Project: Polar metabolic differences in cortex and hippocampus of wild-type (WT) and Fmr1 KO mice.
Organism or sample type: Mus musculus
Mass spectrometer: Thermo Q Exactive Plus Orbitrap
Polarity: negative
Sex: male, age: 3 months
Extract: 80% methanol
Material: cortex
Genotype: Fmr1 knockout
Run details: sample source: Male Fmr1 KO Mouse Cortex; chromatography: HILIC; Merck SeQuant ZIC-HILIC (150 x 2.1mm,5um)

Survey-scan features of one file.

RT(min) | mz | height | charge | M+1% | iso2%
7.03 | 336.899 | 5.7e4 | 1 | 34 | -
7.03 | 153.091 | 4.4e4 | - | - | -
7.03 | 145.086 | 4.1e4 | - | - | -
7.03 | 420.145 | 3.6e4 | - | - | -
7.03 | 170.081 | 3.2e4 | - | - | -
7.03 | 367.118 | 2.8e4 | - | - | -
7.04 | 399.097 | 1.2e5 | 1 | 20 | 9
7.04 | 391.155 | 1.1e5 | 1 | 18 | 4
7.04 | 401.157 | 5.7e4 | - | - | -
7.04 | 372.094 | 5.3e4 | - | - | -
7.06 | 149.044 | 1.3e5 | - | - | -
7.06 | 354.083 | 1.2e5 | 1 | 16 | -
7.06 | 302.055 | 6.1e4 | 1 | 8 | -
7.06 | 166.017 | 6.0e4 | - | - | -
7.06 | 421.079 | 5.3e4 | 1 | 18 | -
7.06 | 216.098 | 4.5e4 | - | - | -
7.06 | 156.943 | 3.9e4 | - | - | -
7.06 | 297.047 | 3.1e4 | - | - | -
7.06 | 272.089 | 2.9e4 | - | - | -
7.08 | 99.007 | 2.1e5 | - | - | -
7.08 | 95.979 | 1.6e5 | - | - | -
7.08 | 218.022 | 7.4e4 | - | - | -
7.08 | 277.086 | 5.4e4 | - | - | -
7.08 | 333.012 | 5.0e4 | - | - | -
7.08 | 363.154 | 4.9e4 | - | - | -
7.08 | 544.228 | 4.7e4 | 1 | 31 | -
7.08 | 808.119 | 3.7e4 | - | - | -
7.08 | 228.099 | 3.0e4 | - | - | -
7.08 | 392.168 | 2.9e4 | - | - | -
7.08 | 152.064 | 2.9e4 | - | - | -
7.10 | 105.018 | 2.2e5 | - | - | -
7.10 | 341.172 | 2.2e5 | 1 | 15 | -
7.10 | 107.035 | 1.9e5 | - | - | -
7.10 | 121.040 | 1.8e5 | - | - | -
7.10 | 109.039 | 1.5e5 | - | - | -
7.10 | 83.024 | 1.5e5 | - | - | -
7.10 | 145.051 | 1.0e5 | - | - | -
7.10 | 173.957 | 8.4e4 | - | - | -
7.10 | 120.056 | 6.1e4 | - | - | -
7.10 | 119.049 | 5.6e4 | - | - | -
